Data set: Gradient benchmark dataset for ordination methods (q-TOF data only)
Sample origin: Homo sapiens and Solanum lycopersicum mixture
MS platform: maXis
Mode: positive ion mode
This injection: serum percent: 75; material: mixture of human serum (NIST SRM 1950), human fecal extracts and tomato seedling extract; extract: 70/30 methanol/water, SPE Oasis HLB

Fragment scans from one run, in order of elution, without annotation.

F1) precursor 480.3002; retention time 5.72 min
strong (>30%): 339.2864 165.0904
medium (5-30%): 340.2917 308.2944 247.2419 184.0748 149.1330 135.1168 121.1009 107.0864

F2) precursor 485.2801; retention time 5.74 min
strong (>30%): 313.2747
medium (5-30%): 314.2756 184.0705 155.0109 98.9839
weak (<5%): 95.0841

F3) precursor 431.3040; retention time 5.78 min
strong (>30%): 280.2617 145.0594 106.0499
medium (5-30%): 251.2380 233.2256 189.1288 163.0726 149.1301 149.0949 116.0326

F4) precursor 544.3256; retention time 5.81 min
strong (>30%): 184.0733
medium (5-30%): 485.2633 339.2905 146.9812 124.9978 104.1048
weak (<5%): 340.2938

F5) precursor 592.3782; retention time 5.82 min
strong (>30%): 592.3858 217.1289
medium (5-30%): 339.2161 320.1375 261.0904 218.1293 199.1171 184.0719 182.0937 157.0959

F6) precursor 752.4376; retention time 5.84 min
strong (>30%): 308.0903 179.0462
medium (5-30%): 427.3503 309.0947 234.0630 233.0611 165.0912 162.0196
weak (<5%): 308.0377 245.0602

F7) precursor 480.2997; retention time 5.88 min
strong (>30%): 339.2888
medium (5-30%): 340.2940 308.2939 165.0909 149.1291
weak (<5%): 155.0088

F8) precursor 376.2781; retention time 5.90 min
strong (>30%): 123.0434
medium (5-30%): 376.2818 303.1932 163.1503 163.0722 149.0593 147.0811 137.0569 124.0468 107.0486

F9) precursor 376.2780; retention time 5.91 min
strong (>30%): 123.0432
medium (5-30%): 303.1958 163.0752 149.0594 124.0484 107.0471
weak (<5%): 285.1824 145.0649 133.0620 121.1020

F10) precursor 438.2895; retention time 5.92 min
strong (>30%): 266.2833
medium (5-30%): 284.2950 267.2881 155.0095
weak (<5%): 285.2995

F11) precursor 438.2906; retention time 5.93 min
strong (>30%): 266.2838
medium (5-30%): 364.2597 284.2958 267.2874 155.0103
weak (<5%): 438.2961 285.2973

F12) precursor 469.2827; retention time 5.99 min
strong (>30%): 327.2905 155.0103 98.9825
medium (5-30%): 375.2180 328.2910 201.1625 184.0724 175.1499 173.0198 149.0971

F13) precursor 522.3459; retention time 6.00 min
strong (>30%): 184.0726
medium (5-30%): 185.0759 104.1054
weak (<5%): 124.9984

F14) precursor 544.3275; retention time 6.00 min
strong (>30%): 485.2630 104.1057
medium (5-30%): 486.2672 339.2883 184.0732 146.9813
weak (<5%): 504.3443 340.2922

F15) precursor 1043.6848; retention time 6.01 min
strong (>30%): 522.3550
medium (5-30%): 523.3574 504.3440 184.0726 104.1055
weak (<5%): 524.3615

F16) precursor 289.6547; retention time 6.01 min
strong (>30%): 256.0042 214.9395 188.9246 184.0725 181.0238 124.9985 104.1040
medium (5-30%): 240.0977 237.9923 231.9269

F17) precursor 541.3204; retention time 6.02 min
strong (>30%): 485.2641 104.1055
medium (5-30%): 504.3450 486.2680 475.2106 339.2879 216.9798 184.0723 146.9806

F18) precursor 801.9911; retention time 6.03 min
strong (>30%): 485.2622 104.1063
medium (5-30%): 544.3415 522.3516 505.3452 504.3395 339.2899 240.1003 184.0717 105.1073

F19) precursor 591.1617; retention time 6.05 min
strong (>30%): 308.1247 301.1540 299.1405 180.1011
medium (5-30%): 589.3926 466.2314 326.1340 309.1263 302.1530 184.0722

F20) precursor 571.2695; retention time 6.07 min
strong (>30%): 486.1918 373.1074 338.1390 336.1586 310.1461 225.0560 201.0544 192.1009 112.0740
medium (5-30%): 458.1966

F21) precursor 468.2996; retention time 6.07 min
strong (>30%): 327.2915 155.0088 98.9847
medium (5-30%): 339.2218 329.2891 328.2913 297.2949 296.2930 189.1267 149.0942

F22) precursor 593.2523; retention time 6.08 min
strong (>30%): 301.1541 180.1011
medium (5-30%): 308.1233 302.1585
weak (<5%): 309.1285 273.1571 184.0733

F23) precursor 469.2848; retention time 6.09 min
strong (>30%): 155.0091 98.9831
medium (5-30%): 327.2874 229.0450 173.0213

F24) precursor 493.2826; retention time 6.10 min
strong (>30%): 184.0723
medium (5-30%): 251.0306 202.0521 195.0027 176.9927 156.0446 121.1011 109.1000 104.1073 86.0917

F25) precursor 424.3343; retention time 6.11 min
strong (>30%): 424.3398 144.1029 85.0277
medium (5-30%): 245.2321 175.1461 161.1322 133.0967 121.1022 95.0853 86.0326

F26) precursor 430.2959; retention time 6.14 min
strong (>30%): 412.2899 411.2890 267.1758 229.1598
medium (5-30%): 199.1471 191.1429 185.1271 183.1164 173.0961 145.1011

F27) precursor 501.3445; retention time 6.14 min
strong (>30%): 499.3811 499.3444 327.2841 104.1116 98.9852
medium (5-30%): 335.2561 295.1403 155.0111 135.0776

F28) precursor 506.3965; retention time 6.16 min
strong (>30%): 184.0722 104.1049
medium (5-30%): 451.2178 132.1015 105.1082

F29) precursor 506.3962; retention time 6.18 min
strong (>30%): 104.1051
medium (5-30%): 184.0717 132.1003
weak (<5%): 105.1083

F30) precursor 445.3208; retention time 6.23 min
strong (>30%): 191.1056 151.0742
medium (5-30%): 213.0488 204.1118 187.1123 184.0725 177.0903 171.1156 157.0160 149.0941

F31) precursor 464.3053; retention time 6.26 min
strong (>30%): 292.2984
medium (5-30%): 390.2767 311.3184 310.3096 293.3028 155.0104
weak (<5%): 294.3026 95.0847

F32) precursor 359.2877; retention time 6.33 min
strong (>30%): 359.2898 163.1463 161.1318 149.1322 135.1158 133.0994 121.0981 109.0989 107.0841 95.0832

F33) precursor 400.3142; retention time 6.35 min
strong (>30%): 359.2904 189.1632 163.1463 149.1317 135.1151 133.1000 121.0999 109.0989 107.0837 95.0840

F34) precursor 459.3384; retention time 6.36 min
strong (>30%): 149.0950
medium (5-30%): 457.3297 433.2653 415.2483 351.1796 184.0751 150.0967 123.1163 107.0850 95.0838

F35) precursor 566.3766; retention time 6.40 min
strong (>30%): 165.0905
medium (5-30%): 428.3618 427.3577 166.0954
weak (<5%): 205.1214

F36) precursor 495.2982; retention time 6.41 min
strong (>30%): 184.0728 155.0100
medium (5-30%): 451.2751 433.2614 415.2322 353.3063 229.0488 185.0754 104.1047 98.9827

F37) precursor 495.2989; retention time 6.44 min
strong (>30%): 184.0713 155.0092 98.9825
medium (5-30%): 229.0454 173.0231
weak (<5%): 313.2758

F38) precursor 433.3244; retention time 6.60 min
strong (>30%): 274.2237 273.2205 255.2095 161.1315
medium (5-30%): 415.3151 271.2012 173.1332 159.1140 147.1138 121.0978

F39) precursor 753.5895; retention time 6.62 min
strong (>30%): 360.2970 359.2943
medium (5-30%): 341.2834 323.2722 263.2004 249.1850 209.1522 195.1378 149.1314 135.1156

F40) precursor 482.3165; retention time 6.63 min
strong (>30%): 341.3037
medium (5-30%): 342.3106 341.2630 310.3100 187.0369 165.0902 155.0097 149.1313 98.9842 95.0847

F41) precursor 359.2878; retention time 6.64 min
strong (>30%): 163.1465 149.1314 135.1153 133.1004 121.1003 109.0997 107.0840 95.0844
medium (5-30%): 161.1318 147.1155

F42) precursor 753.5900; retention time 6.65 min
strong (>30%): 359.2938
medium (5-30%): 360.2973 341.2828 323.2724 263.1994 249.1846 195.1374 163.1473 149.1313 135.1157

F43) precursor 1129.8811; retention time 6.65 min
strong (>30%): 359.2938
medium (5-30%): 360.2971 341.2832
weak (<5%): 323.2734

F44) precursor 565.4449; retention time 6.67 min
strong (>30%): 359.2934
medium (5-30%): 360.2971 341.2852 323.2735 263.1999 209.1533 195.1371 163.1477 149.1314 135.1162

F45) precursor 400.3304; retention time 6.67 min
strong (>30%): 359.2940 323.2715 195.1378 163.1472 149.1318 135.1162 121.0995 109.0996 95.0843 85.0276

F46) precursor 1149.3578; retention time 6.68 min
strong (>30%): 399.2859 360.2956 359.2942
medium (5-30%): 791.5455 774.5377 773.5361 756.5272 755.5253 400.2950 357.2803

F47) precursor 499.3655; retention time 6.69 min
strong (>30%): 451.2731 433.2591
medium (5-30%): 497.3618 470.3615 469.3636 452.2773 415.2479 397.2387 184.0730 181.0242

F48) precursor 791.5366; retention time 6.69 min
strong (>30%): 451.2743
medium (5-30%): 791.5473 453.2789 452.2762 434.2584 433.2627 416.2469 415.2540
weak (<5%): 474.2864 399.2852

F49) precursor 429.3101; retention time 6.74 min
strong (>30%): 429.3165 149.0950
medium (5-30%): 413.3072 395.2911 191.1052 184.0720 161.1296 151.0758 145.1003 115.0363

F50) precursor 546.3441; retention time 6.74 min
strong (>30%): 487.2791 341.3069 257.1635 146.9812
medium (5-30%): 488.2845 342.3079 240.1021 184.0701 104.1041 86.0946

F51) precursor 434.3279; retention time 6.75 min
strong (>30%): 273.2222 255.2118
medium (5-30%): 415.3259 274.2249 256.2119 173.1304 161.1309 159.1190 147.1165 133.0981

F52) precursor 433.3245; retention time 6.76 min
strong (>30%): 273.2209 255.2105
medium (5-30%): 415.3181 274.2237 256.2106 161.1288 159.1155 147.1151 145.0992 107.0836

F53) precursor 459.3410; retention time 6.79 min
strong (>30%): 165.0892
medium (5-30%): 457.3286 289.2462 205.1220 197.0789 184.0731 175.1470 166.0915 161.1355 137.0979

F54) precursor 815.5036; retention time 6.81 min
strong (>30%): 815.5139
medium (5-30%): 470.3454
weak (<5%): 367.1666 295.1039

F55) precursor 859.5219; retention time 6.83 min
strong (>30%): 690.7811 663.2825

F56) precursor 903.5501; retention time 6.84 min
strong (>30%): 903.5582
weak (<5%): 622.0287 534.1980 155.0433 138.0597

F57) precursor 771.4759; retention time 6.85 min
strong (>30%): 771.4861
medium (5-30%): 521.3856 415.2837 403.3557 398.2759 397.2675
weak (<5%): 375.2899 271.2126 177.1296 118.0330

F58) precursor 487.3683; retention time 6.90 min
strong (>30%): 449.2586 421.1596 343.3169 292.2991

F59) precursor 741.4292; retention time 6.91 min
strong (>30%): 741.4401
weak (<5%): 684.4456 683.4347 626.3885 579.3293 449.2529 369.1643 339.2209 291.1303

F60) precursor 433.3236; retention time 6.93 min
strong (>30%): 273.2206 255.2103
medium (5-30%): 415.3213 357.2774 274.2240 256.2152 173.1337 161.1307 159.1165 147.1163

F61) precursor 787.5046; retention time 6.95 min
strong (>30%): 785.4661 449.2559
medium (5-30%): 785.3556 472.2678 451.2593 450.2621 432.2511 431.2440 413.2412 184.0700

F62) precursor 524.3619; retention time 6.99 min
strong (>30%): 184.0727
medium (5-30%): 185.0758 104.1055
weak (<5%): 124.9986

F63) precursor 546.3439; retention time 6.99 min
strong (>30%): 487.2787 104.1057
medium (5-30%): 488.2821 342.3086 341.3049 146.9812
weak (<5%): 506.3599

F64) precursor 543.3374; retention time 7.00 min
strong (>30%): 487.2794 104.1056
medium (5-30%): 506.3589 488.2831 341.3031 216.9804 184.0726 146.9810
weak (<5%): 334.9631 240.1006

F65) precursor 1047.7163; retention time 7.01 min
strong (>30%): 524.3702
medium (5-30%): 525.3744 184.0724 104.1057
weak (<5%): 506.3567

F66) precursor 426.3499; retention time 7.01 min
strong (>30%): 367.2802 324.3235 144.1025 85.0265
medium (5-30%): 177.1623 149.1307 149.0954 129.0783 121.1026 95.0843

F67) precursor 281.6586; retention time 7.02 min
strong (>30%): 216.9770 198.9681 190.9618 184.0734 131.0021 104.1033
medium (5-30%): 180.9557 172.9493 162.9456 124.9982

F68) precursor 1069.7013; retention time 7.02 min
strong (>30%): 546.3523 487.2816 104.1059
medium (5-30%): 548.3638 547.3584 524.3674 488.2818
weak (<5%): 184.0698

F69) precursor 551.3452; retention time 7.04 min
strong (>30%): 184.0735
medium (5-30%): 524.3756 506.3565 284.0106 282.0094 240.1036 185.0808 163.0144 104.1065
weak (<5%): 489.2876

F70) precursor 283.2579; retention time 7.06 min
strong (>30%): 149.1317 135.1164 121.0992 111.0783 109.0984 107.0837 97.0638 95.0846 93.0686 91.0518

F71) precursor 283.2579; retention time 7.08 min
strong (>30%): 149.1306 135.1152 121.0989 111.0790 109.0993 107.0843 97.0626 95.0834 93.0679
medium (5-30%): 97.0992

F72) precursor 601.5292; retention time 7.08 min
strong (>30%): 283.2629 265.2519 247.2415
medium (5-30%): 266.2557 177.1632 167.1422 163.1475 153.1263 149.1315 135.1158

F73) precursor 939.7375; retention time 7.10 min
strong (>30%): 640.4897 639.4861 357.2305
medium (5-30%): 641.4918 375.2412 358.2344 339.2196

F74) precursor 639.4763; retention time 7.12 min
strong (>30%): 375.2414 357.2310 339.2206
medium (5-30%): 376.2466 358.2349 340.2221 321.2073

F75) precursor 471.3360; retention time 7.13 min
strong (>30%): 357.2294 339.2214 322.2787 321.2748
medium (5-30%): 427.3557 375.2366 358.2338 340.2277 321.2423 201.1274

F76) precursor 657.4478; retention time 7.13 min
strong (>30%): 355.1924 337.1797
medium (5-30%): 357.1918 356.1931 339.1790 299.1136 289.0947 271.0860 203.0207 189.0045

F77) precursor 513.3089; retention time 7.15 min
strong (>30%): 341.3024
medium (5-30%): 357.2343 342.3141 340.2220 339.2245 173.0251 155.0086 137.0559 123.1173 98.9821

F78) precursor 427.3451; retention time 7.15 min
strong (>30%): 339.2183 165.0904
medium (5-30%): 358.2256 357.2314 340.2303 321.2102 205.1185 166.0949 137.0940 85.0259

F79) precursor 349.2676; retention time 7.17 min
strong (>30%): 179.1415
medium (5-30%): 193.1555 180.1436 123.0784
weak (<5%): 112.0770

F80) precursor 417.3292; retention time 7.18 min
strong (>30%): 137.0585
medium (5-30%): 339.2222 217.1228 207.1063 203.1030 191.1084 177.0896 138.0637
weak (<5%): 109.0619

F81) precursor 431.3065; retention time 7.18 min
strong (>30%): 271.2055 253.1947
medium (5-30%): 413.3002 289.2186 272.2093 201.1630 184.0715 177.0888 161.1303 151.0756

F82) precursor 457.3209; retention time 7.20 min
strong (>30%): 457.3250 165.0905
medium (5-30%): 455.3351 357.2209 339.2164 321.2758 205.1243 149.1344 149.0635 123.0399

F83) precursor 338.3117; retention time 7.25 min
strong (>30%): 338.3137 268.2971
medium (5-30%): 269.3072
weak (<5%): 254.2910

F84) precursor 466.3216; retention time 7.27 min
strong (>30%): 294.3157
medium (5-30%): 466.3275 464.3056 463.2971 392.2901 312.3240 295.3167 165.0883 155.0099

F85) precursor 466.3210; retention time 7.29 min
strong (>30%): 294.3145
medium (5-30%): 392.2942 313.3284 312.3254 295.3189 155.0077

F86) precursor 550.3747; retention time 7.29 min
strong (>30%): 184.0729
medium (5-30%): 550.3824 185.0755 104.1059
weak (<5%): 367.3193

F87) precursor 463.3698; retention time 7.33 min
strong (>30%): 165.0898
medium (5-30%): 426.3515 294.3166 205.1223 166.0940 164.0831

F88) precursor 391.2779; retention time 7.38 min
strong (>30%): 191.1053 177.0905 137.0574
medium (5-30%): 192.1066 178.0897 165.0891 163.0732 151.0726 138.0624 109.0627

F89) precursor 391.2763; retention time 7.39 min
strong (>30%): 177.0914 137.0585
medium (5-30%): 191.1040 178.0906 165.0892 163.0739 138.0609
weak (<5%): 164.0768 149.0955

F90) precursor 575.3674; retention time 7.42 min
strong (>30%): 575.3757
medium (5-30%): 517.3708
weak (<5%): 518.3681 481.9340 438.7373 267.0661

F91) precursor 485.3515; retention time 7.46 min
strong (>30%): 485.3581 321.2765
medium (5-30%): 322.2803 165.0906

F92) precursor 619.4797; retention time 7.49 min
strong (>30%): 321.2395
medium (5-30%): 540.0073 322.2426

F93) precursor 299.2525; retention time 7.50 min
strong (>30%): 141.1264 133.0999 123.1146 119.0828 109.1001 107.0832 105.0679 95.0838 91.0528 81.0677

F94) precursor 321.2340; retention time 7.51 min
strong (>30%): 321.2387
medium (5-30%): 231.0927 217.1060 206.0838 109.0980
weak (<5%): 287.1130 243.0843 181.0924 165.0066 98.9831

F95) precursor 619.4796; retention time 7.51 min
strong (>30%): 321.2393
medium (5-30%): 322.2428

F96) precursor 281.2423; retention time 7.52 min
strong (>30%): 133.0998 123.1159 119.0847 109.1008 107.0838 105.0679 95.0833 93.0684 91.0525 81.0697

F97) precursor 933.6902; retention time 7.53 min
strong (>30%): 636.4587 635.4551 355.2149
medium (5-30%): 637.4598 373.2260 356.2179 337.2051

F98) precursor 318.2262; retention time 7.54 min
strong (>30%): 219.1290 217.1085 217.0712 207.0947 199.1031 165.0918 159.0289 141.1262 119.0860 109.1016

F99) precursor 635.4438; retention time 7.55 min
strong (>30%): 373.2260 355.2152
medium (5-30%): 374.2315 356.2178 337.2039

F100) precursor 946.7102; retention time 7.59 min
strong (>30%): 485.3587 484.3522
medium (5-30%): 486.3625 483.3455 321.2756

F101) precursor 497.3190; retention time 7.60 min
strong (>30%): 184.0727 155.0072 98.9822
medium (5-30%): 229.0495 177.0889 173.0191 165.0918 123.0818 107.0834 104.1055

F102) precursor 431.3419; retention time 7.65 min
strong (>30%): 151.0753
medium (5-30%): 371.1688 355.2170 231.1493 203.1071 191.1043 177.0898 162.0621 135.0769 109.1036

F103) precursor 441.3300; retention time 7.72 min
strong (>30%): 165.0892
medium (5-30%): 439.2836 339.2123 275.2012 177.1629 166.1015 151.0767 137.0947 135.1200 107.0888

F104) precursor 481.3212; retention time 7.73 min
strong (>30%): 165.0901
medium (5-30%): 321.2730 321.2437 317.2468 179.1031 166.0928
weak (<5%): 479.2792 205.1303 167.0881 93.0681

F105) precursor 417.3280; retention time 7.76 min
strong (>30%): 137.0578
medium (5-30%): 355.2136 205.1276 191.1063 185.1304 177.0926 166.1032 165.0942 138.0582 109.0625

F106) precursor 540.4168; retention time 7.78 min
strong (>30%): 340.3196 283.2665
medium (5-30%): 366.3356 341.3308 299.0587 284.2628 184.0730 128.1054 123.1161 104.1046

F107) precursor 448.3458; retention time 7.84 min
strong (>30%): 191.1057
medium (5-30%): 430.3439 203.1073 192.1077 189.0913 165.0897 164.0830 152.0826 151.0746

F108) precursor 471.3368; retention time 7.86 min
strong (>30%): 321.2782 151.0735
medium (5-30%): 469.3064 323.2920 322.2861 261.0645 259.0459 235.1526 213.0865 191.1059

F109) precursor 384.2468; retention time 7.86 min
strong (>30%): 135.0428
medium (5-30%): 187.0773 175.0756 173.0584 161.0623 149.0582 136.0449 131.0476 103.0537
weak (<5%): 145.0649

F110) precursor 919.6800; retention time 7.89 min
strong (>30%): 471.3438 470.3364
medium (5-30%): 472.3488 469.3301

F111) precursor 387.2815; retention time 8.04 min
strong (>30%): 191.1057
medium (5-30%): 206.1275 205.1226 192.1110 177.0890 176.0823 175.1059 151.0744 137.0590
weak (<5%): 149.1018

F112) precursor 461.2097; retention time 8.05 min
strong (>30%): 165.0898
medium (5-30%): 343.1888 309.1483 203.0200 189.0055 166.0932 149.0943 137.0972
weak (<5%): 277.0679 164.0784

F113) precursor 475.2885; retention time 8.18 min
strong (>30%): 363.1730 307.1082 251.0458
medium (5-30%): 364.1776 339.2162 308.1092 283.2085 252.0492 179.1035 147.1146

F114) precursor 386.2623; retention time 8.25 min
strong (>30%): 135.0428
medium (5-30%): 384.3576 313.1811 304.2019 303.1862 264.2364 185.1008 161.0556 136.0465 131.0424

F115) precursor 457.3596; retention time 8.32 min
strong (>30%): 203.1776 191.1788 189.1642
medium (5-30%): 231.2094 204.1822 192.1794 163.1447 161.1307 121.0997 107.0823

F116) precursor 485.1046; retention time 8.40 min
strong (>30%): 485.1096
medium (5-30%): 483.3462 482.3610 301.0623 299.0620 224.0681
weak (<5%): 303.1821 283.0262 228.0399 227.0371

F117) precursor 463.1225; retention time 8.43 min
strong (>30%): 299.0604 225.0427 223.0626 203.1058 165.0905
medium (5-30%): 301.0591 300.0627 285.0083 226.0454 224.0653

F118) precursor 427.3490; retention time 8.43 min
strong (>30%): 203.1059 189.0941 165.0909
medium (5-30%): 217.1209 205.1244 204.1076 190.0949 189.1290 175.1116 149.0900
